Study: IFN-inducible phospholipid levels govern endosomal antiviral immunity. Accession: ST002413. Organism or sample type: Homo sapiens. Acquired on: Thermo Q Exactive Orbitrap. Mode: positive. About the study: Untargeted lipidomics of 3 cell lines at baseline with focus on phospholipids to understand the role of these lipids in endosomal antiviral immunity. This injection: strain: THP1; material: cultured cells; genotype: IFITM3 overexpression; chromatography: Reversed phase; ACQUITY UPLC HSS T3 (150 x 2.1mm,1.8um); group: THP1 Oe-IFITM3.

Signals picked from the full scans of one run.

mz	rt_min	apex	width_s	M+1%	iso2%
181.0284	10.97	2.0e4	8	-	-
269.2109	10.97	1.9e4	8	-	-
844.6791	10.98	2.9e5	16	53	21
662.6442	10.98	8.5e4	5	57	-
141.1433	10.98	5.9e4	109	-	-
595.5660	10.98	4.2e4	5	-	-
1038.8072	10.98	2.1e4	14	-	-
255.2318	10.98	1.7e4	8	-	-
636.6288	11.00	3.1e5	5	47	11
682.5979	11.00	2.6e5	7	45	-
829.7156	11.00	2.5e5	12	55	15
840.7288	11.00	1.8e5	4	-	-
618.6179	11.00	1.4e5	4	48	-
696.5922	11.00	8.6e4	8	-	-
694.6820	11.00	7.8e4	4	-	-
723.6245	11.00	5.3e4	5	-	-
658.6115	11.00	3.6e4	3	-	-
650.6081	11.00	2.6e4	4	-	-
224.0007	11.00	2.5e4	50	-	-
875.7481	11.00	2.2e4	9	-	-
910.7489	11.00	2.0e4	4	-	-
828.6833	11.00	2.6e5	23	-	-
854.6987	11.00	1.4e5	24	59	-
737.6179	11.00	1.1e5	14	45	-
822.7159	11.00	4.0e4	4	-	-
834.7174	11.00	3.9e4	15	56	-
701.5498	11.00	2.6e4	5	-	-
558.5089	11.00	2.5e4	7	-	-
809.6220	11.00	2.4e4	3	-	-
183.1788	11.00	2.0e4	21	-	-
201.9754	11.00	1.9e4	6	-	-
786.6369	11.03	3.8e5	7	47	-
870.6938	11.03	3.5e5	19	-	-
812.6518	11.03	1.9e5	9	33	-
896.7081	11.03	1.0e5	23	64	-
878.6988	11.03	9.6e4	22	-	-
836.6506	11.03	8.8e4	15	-	-
860.7297	11.03	6.3e4	18	-	-
901.7599	11.03	3.6e4	12	-	-
197.1919	11.03	1.6e4	5	-	-
920.7082	11.03	6.3e4	22	58	-
708.6133	11.03	5.1e4	5	50	-
862.6678	11.03	4.8e4	8	49	-
866.6601	11.03	3.0e4	17	-	-
202.9737	11.03	1.8e4	7	-	-
642.6030	11.05	4.1e5	4	37	12
607.5659	11.05	1.8e5	4	45	-
341.3049	11.05	1.1e5	5	-	-
647.5582	11.05	8.3e4	3	-	-
670.5979	11.05	6.0e4	5	37	-
836.7319	11.05	4.3e4	17	-	-
159.1128	11.05	2.8e4	164	-	-
668.6185	11.06	3.5e5	5	49	27
633.5824	11.06	5.8e4	3	-	-
673.5738	11.06	5.7e4	3	-	-
712.6808	11.06	4.9e4	4	-	-
638.6444	11.06	3.7e4	3	-	-
867.7041	11.06	1.9e4	10	-	-
565.5554	11.08	3.3e5	4	43	-
698.6080	11.08	2.4e5	5	48	-
313.2735	11.08	1.7e5	5	-	-
739.6347	11.08	1.6e5	5	56	-
605.5480	11.08	1.4e5	4	31	-
676.6601	11.08	1.3e5	7	45	-
694.6342	11.08	1.2e5	5	59	-
658.6493	11.08	4.3e4	5	-	-
682.6692	11.08	3.1e4	5	-	-
734.7125	11.08	2.9e4	3	-	-
953.7911	11.08	2.9e4	11	-	-
838.7463	11.08	2.9e4	10	-	-
293.2109	11.08	1.8e4	4	-	-
131.1544	11.08	1.8e4	8	-	-
609.5815	11.09	3.9e5	5	42	10
830.6619	11.09	2.3e5	8	57	21
751.7647	11.09	2.0e5	5	49	-
591.5709	11.09	1.8e5	5	43	-
339.2893	11.09	1.3e5	5	24	-
737.7486	11.09	1.2e5	3	-	-
846.2921	11.09	1.1e5	4	76	59
688.6002	11.09	9.2e4	3	-	-
720.6496	11.09	4.4e4	5	-	-
1006.7819	11.09	2.9e4	10	-	-
530.9817	11.09	2.3e4	7	-	-
826.7118	11.09	2.2e4	5	-	-
127.1181	11.09	2.1e4	27	-	-
837.7355	11.09	2.0e4	10	-	-
355.2887	11.09	1.7e4	5	-	-
864.7634	11.11	8.1e4	15	62	-
600.5922	11.11	6.5e4	5	52	-
905.7934	11.11	3.7e4	21	54	-
732.6166	11.12	1.4e5	5	-	-
626.6081	11.12	1.3e5	6	41	-
572.5247	11.12	7.4e4	8	38	-
635.5969	11.12	4.3e4	6	59	-
852.6441	11.12	2.6e4	7	-	-
877.7622	11.12	2.4e4	17	-	-
551.5033	11.12	1.9e4	12	-	-
757.6483	11.14	4.2e5	4	51	13
800.7153	11.14	4.0e5	4	53	14
786.6990	11.14	2.1e5	4	54	-
886.7496	11.14	7.5e4	14	53	-
721.5761	11.14	7.3e4	4	51	-
912.7640	11.14	7.3e4	8	72	-
141.1329	11.14	5.7e4	12	-	-
927.7754	11.14	4.7e4	13	-	-
643.5449	11.14	3.7e4	6	-	-
704.6909	11.14	3.6e4	3	-	-
169.1624	11.14	3.0e4	62	-	-
269.2109	11.14	1.9e4	91	-	-
225.9975	11.14	1.6e4	7	-	-
647.4586	11.15	2.0e5	3	49	-
725.6392	11.15	1.9e5	5	43	-
689.5686	11.15	1.1e5	5	-	-
764.5745	11.15	8.5e4	5	-	-
938.7795	11.15	6.6e4	7	73	-
663.4537	11.15	6.3e4	5	41	-
467.4093	11.15	5.5e4	5	-	-
439.3779	11.15	4.2e4	5	-	-
1032.7984	11.15	1.9e4	7	-	-
241.2220	11.15	1.9e4	9	-	-
862.7489	11.17	1.1e5	12	55	-
653.6630	11.17	1.0e5	4	-	-
903.7767	11.17	5.6e4	15	59	-
696.6856	11.17	4.4e4	6	-	-
213.1597	11.17	2.1e4	92	-	-
855.7440	11.17	1.9e4	7	-	-
710.6290	11.17	2.9e5	5	48	-
888.7642	11.17	1.4e5	15	53	-
664.6600	11.17	1.3e5	5	55	-
669.5598	11.17	8.5e4	5	50	-
929.7915	11.17	6.3e4	14	75	-
301.2163	11.17	5.4e4	5	-	-
646.6494	11.17	5.2e4	4	48	-
399.3466	11.17	3.5e4	119	-	-
766.5746	11.17	2.2e4	7	-	-
202.9736	11.17	1.9e4	23	-	-
878.7768	11.17	1.6e4	10	-	-
843.7329	11.20	1.2e5	10	61	-
724.6611	11.20	1.1e5	3	-	-
765.6869	11.20	5.4e4	4	-	-
739.6718	11.20	4.3e4	3	-	-
586.5405	11.20	4.0e4	11	-	-
127.1280	11.20	3.0e4	26	-	-
876.7651	11.20	2.7e4	4	-	-
169.1774	11.20	2.7e4	14	-	-
897.7522	11.20	2.6e4	5	-	-
869.7193	11.20	2.3e4	14	-	-
934.8273	11.20	2.2e4	7	-	-
306.2039	11.20	2.2e4	35	-	-
200.0958	11.20	1.9e4	5	-	-
183.1941	11.20	1.6e4	26	-	-
221.9794	11.20	1.6e4	5	-	-
736.6447	11.20	1.2e5	5	44	-
553.4406	11.20	4.1e4	6	-	-
127.1272	11.20	3.2e4	81	-	-
141.0919	11.20	2.1e4	5	-	-
249.1850	11.20	2.0e4	49	-	-
840.6833	11.20	2.0e4	5	-	-
866.7791	11.23	6.7e4	9	62	-
914.7796	11.23	1.3e5	12	65	-
762.6609	11.23	6.6e4	7	55	-
698.6286	11.23	6.4e4	5	-	-
955.8072	11.23	4.6e4	12	71	-
740.7123	11.23	4.3e4	3	-	-
981.8220	11.23	3.4e4	7	62	-
907.8091	11.23	2.8e4	9	-	-
587.5438	11.23	2.0e4	5	-	-
902.7849	11.23	1.8e4	6	-	-
972.7700	11.23	1.8e4	5	-	-
696.6499	11.25	2.0e5	5	46	-
722.6655	11.25	1.7e5	4	49	-
721.6238	11.25	1.5e5	5	57	-
892.7937	11.25	1.4e5	10	51	-
685.5531	11.25	1.3e5	7	55	-
940.7956	11.25	1.1e5	9	64	-
670.6342	11.25	6.0e4	4	-	-
814.6679	11.25	5.9e4	5	-	-
277.2163	11.25	5.8e4	5	-	-
680.5979	11.25	3.7e4	5	-	-
710.7003	11.25	2.7e4	4	-	-
737.6156	11.25	2.5e4	3	-	-
235.2330	11.25	2.4e4	21	-	-
666.6760	11.25	2.4e4	3	-	-
1034.8141	11.25	2.1e4	7	-	-
701.5271	11.25	2.0e4	3	-	-
1008.7969	11.25	1.8e4	7	-	-
767.5358	11.25	1.7e4	10	-	-
269.2475	11.25	1.6e4	13	-	-
197.1919	11.25	1.5e4	41	-	-
778.6583	11.26	1.5e5	53	60	-
788.6760	11.26	6.8e4	7	50	-
242.1749	11.26	4.4e4	74	-	-
748.6796	11.26	4.1e4	5	-	-
970.7222	11.26	2.6e4	42	-	-
661.6133	11.26	2.4e4	3	-	-
155.1753	11.26	1.6e4	7	-	-
890.7797	11.28	2.1e5	7	63	-
678.6757	11.28	1.7e5	5	51	-
637.6130	11.28	1.2e5	4	50	-
931.8070	11.28	9.8e4	7	58	-
900.7391	11.28	8.7e4	19	54	-
611.5975	11.28	8.3e4	3	-	-
619.6022	11.28	6.5e4	4	50	-
660.6649	11.28	5.9e4	3	-	-
636.6650	11.28	5.1e4	3	-	-
593.5868	11.28	4.8e4	3	-	-
832.7071	11.28	2.9e4	13	-	-
966.8122	11.28	2.5e4	10	82	-
270.2063	11.28	2.5e4	51	-	-
385.3466	11.28	2.4e4	90	-	-
895.7375	11.28	2.4e4	17	-	-
928.6756	11.28	2.1e4	16	-	-
916.7953	11.29	2.2e5	8	59	-
671.5759	11.29	9.2e4	5	50	-
957.8227	11.29	9.0e4	7	66	-
654.6397	11.29	5.7e4	5	49	-
663.6289	11.29	5.0e4	5	-	-
750.6600	11.29	4.4e4	5	50	-
895.8127	11.29	2.5e4	9	-	-
921.7513	11.29	2.4e4	12	-	-
840.6242	11.29	1.8e4	19	-	-
842.7066	11.31	1.2e5	8	38	-
680.6548	11.31	4.0e4	6	-	-
858.6900	11.31	3.7e4	22	64	-
923.7654	11.31	2.6e4	10	-	-
684.6494	11.31	2.3e4	4	-	-
399.3262	11.31	1.8e4	17	-	-
887.6884	11.32	8.9e4	3	-	-
600.5561	11.32	7.2e4	9	41	-
664.6021	11.32	4.6e4	6	-	-
683.6166	11.32	3.1e4	3	-	-
776.6801	11.32	2.8e4	5	-	-
906.7284	11.32	2.3e4	22	-	-
1030.6898	11.32	2.1e4	36	82	-
647.5760	11.34	3.0e5	5	53	13
723.6393	11.34	1.5e5	5	49	-
687.5686	11.34	1.5e5	5	56	16
279.2318	11.34	9.1e4	5	18	-
680.6901	11.34	4.6e4	5	-	-
724.7158	11.34	4.2e4	5	52	-
743.6157	11.34	3.6e4	4	-	-
983.8372	11.34	3.2e4	13	67	-
703.5442	11.34	2.7e4	8	-	-
132.1428	11.34	2.1e4	26	-	-
710.6655	11.34	2.0e4	4	-	-
822.7540	11.34	1.9e4	6	-	-
812.6542	11.35	1.9e5	5	56	-
716.6702	11.35	1.6e5	3	61	20
942.8103	11.35	1.0e5	12	64	-
831.7016	11.35	8.1e4	19	-	-
384.3342	11.35	7.9e4	7	-	-
920.8242	11.35	7.0e4	12	66	-
874.7188	11.35	5.3e4	22	34	-
894.8073	11.35	4.4e4	15	-	-
922.7211	11.35	3.6e4	29	-	-
853.6829	11.35	3.3e4	3	-	-
183.1786	11.35	1.8e4	5	-	-
601.5214	11.35	1.6e4	5	-	-
764.6758	11.37	3.8e5	7	47	-
840.7089	11.37	4.8e4	8	68	-
968.8259	11.37	2.6e4	16	87	-
769.6308	11.37	2.6e4	4	-	-
805.7043	11.37	2.3e4	3	-	-
275.2005	11.37	2.0e4	4	-	-
293.2110	11.38	2.8e4	5	-	-
985.8534	11.38	2.3e4	9	-	-
153.0904	11.38	2.0e4	29	-	-
790.6916	11.40	3.6e5	7	53	-
872.7094	11.40	2.5e5	22	55	-
856.7161	11.40	1.8e5	15	65	20
830.6977	11.40	1.5e5	24	-	-
726.6582	11.40	1.1e5	5	45	-
944.8258	11.40	8.8e4	17	66	-
866.7230	11.40	5.3e4	7	60	-
661.5556	11.40	4.5e4	6	53	-
970.8397	11.40	2.6e4	15	-	-
449.1487	11.40	2.2e4	34	-	-
817.7107	11.40	2.2e5	7	-	-
752.6758	11.40	1.7e5	5	56	-
918.8100	11.40	1.4e5	19	65	-
284.2219	11.40	1.4e5	76	-	-
750.6971	11.40	1.3e5	5	-	-
698.6653	11.40	8.2e4	5	53	-
892.7425	11.40	7.8e4	17	79	-
899.7284	11.40	7.1e4	22	-	-
960.8249	11.40	6.1e4	45	73	-
959.8405	11.40	4.9e4	6	-	-
614.5720	11.40	4.4e4	7	51	-
795.6488	11.40	2.7e4	3	-	-
852.7993	11.40	2.6e4	7	-	-
738.7315	11.40	2.6e4	4	-	-
821.6631	11.40	2.2e4	3	-	-
255.2319	11.40	1.9e4	26	-	-
724.6812	11.43	3.2e5	5	49	-
155.1608	11.43	7.3e4	191	-	-
918.7558	11.43	5.0e4	7	63	-
689.6435	11.43	3.7e4	7	-	-
425.3985	11.43	3.1e4	3	-	-
169.1775	11.43	2.7e4	26	-	-
874.7855	11.43	2.6e4	12	-	-
971.7244	11.43	2.2e4	33	-	-
778.6918	11.43	2.0e5	5	50	-
665.6443	11.43	1.5e5	5	45	-
691.6598	11.43	7.7e4	3	-	-
682.6708	11.43	7.2e4	6	51	-
339.2893	11.43	5.9e4	5	-	-
647.6333	11.43	5.8e4	6	-	-
708.6865	11.43	5.0e4	4	53	-
912.7659	11.43	3.0e4	5	-	-
267.1953	11.43	2.0e4	51	-	-
848.7693	11.43	2.0e4	14	-	-
280.1623	11.43	1.9e4	19	-	-
155.1335	11.43	1.7e4	20	-	-
639.6290	11.46	4.9e4	3	-	-
621.6182	11.46	2.9e4	3	-	-
663.5707	11.46	1.9e5	5	50	-
295.2268	11.46	1.4e5	5	17	-
804.7097	11.46	1.3e5	7	59	-
721.6238	11.46	1.1e5	5	55	-
277.2162	11.46	1.0e5	5	-	-
626.6081	11.46	3.5e4	7	-	-
900.8014	11.46	3.1e4	9	68	-
712.6807	11.46	2.9e4	3	-	-
911.7661	11.46	2.2e4	7	-	-
155.1753	11.46	1.9e4	7	-	-
842.7238	11.48	2.0e5	7	69	-
771.6466	11.48	8.0e4	4	-	-
850.7846	11.48	5.5e4	6	49	-
944.7698	11.48	4.8e4	5	47	-
830.7272	11.48	4.8e4	4	67	-
752.7483	11.48	4.3e4	4	-	-
745.6307	11.48	4.1e4	4	-	-
926.8203	11.48	2.9e4	7	-	-
738.6963	11.48	2.5e4	4	-	-
824.7683	11.48	2.1e4	5	-	-
337.2735	11.48	1.8e4	3	-	-
910.6652	11.48	1.7e4	17	-	-
600.5208	11.48	1.6e4	22	-	-
868.7384	11.49	2.4e5	7	65	70
898.7245	11.49	1.1e5	23	-	-
797.6617	11.49	7.4e4	6	52	-
856.7419	11.49	4.4e4	4	-	-
708.7223	11.49	3.8e4	3	-	-
467.4092	11.49	3.7e4	4	-	-
1153.8921	11.49	3.2e4	37	-	-
1093.9244	11.49	3.0e4	41	-	-
862.7486	11.49	2.4e4	4	-	-
226.1802	11.49	2.3e4	115	-	-
971.8432	11.49	2.0e4	12	-	-
1032.8651	11.49	1.6e4	5	-	-
383.3306	11.51	3.0e5	6	32	-
894.7538	11.51	2.8e5	8	56	-
884.7548	11.51	1.0e5	6	-	-
876.8006	11.51	4.8e4	8	65	-
946.8406	11.51	4.4e4	18	59	-
628.5872	11.51	4.0e4	9	49	-
920.7695	11.52	2.2e5	5	62	-
850.7031	11.52	1.6e5	5	-	-
823.6782	11.52	7.9e4	5	45	-
882.7587	11.52	4.2e4	3	84	-
888.7639	11.52	3.8e4	5	45	-
839.6551	11.52	2.8e4	3	-	-
972.8564	11.52	2.7e4	17	69	-
1075.9144	11.52	2.4e4	42	-	-
754.6912	11.54	2.8e5	5	49	14
849.6938	11.54	5.3e4	4	-	-
902.8160	11.54	4.3e4	8	59	-
640.6238	11.54	3.8e4	5	54	-
914.7800	11.54	3.2e4	5	65	-
367.3359	11.55	4.1e5	5	30	-
875.7102	11.55	4.8e4	6	69	-
785.6626	11.55	2.6e4	3	-	-
297.2423	11.55	2.3e4	42	-	-
811.6780	11.55	2.1e4	3	-	-
1154.8915	11.55	2.0e4	22	-	-
952.7113	11.55	1.9e4	19	-	-
244.1908	11.55	1.9e4	27	-	-
940.7950	11.55	1.7e4	5	-	-
172.1525	11.55	1.6e4	9	-	-
128.1071	11.57	2.0e5	208	-	-
752.7123	11.57	1.3e5	4	64	-
899.7763	11.57	1.3e5	5	-	-
946.7848	11.57	9.8e4	5	77	-
141.1443	11.57	6.7e4	188	-	-
174.1125	11.57	6.6e4	140	-	-
726.6963	11.57	5.0e4	3	-	-
901.7226	11.57	4.3e4	5	55	-
908.7699	11.57	4.0e4	7	81	-
550.6284	11.57	3.9e4	22	-	-
800.7134	11.57	3.5e4	3	-	-
1092.9224	11.57	3.2e4	40	-	-
917.6985	11.57	3.1e4	5	-	-
1152.8893	11.57	2.9e4	43	-	-
928.8317	11.57	2.9e4	11	83	-
191.0701	11.57	2.8e4	100	-	-
891.6833	11.57	2.7e4	4	-	-
934.7852	11.57	2.6e4	5	73	-
642.6025	11.57	2.5e4	8	-	-
155.2081	11.57	2.4e4	36	-	-
302.1961	11.57	2.2e4	46	-	-
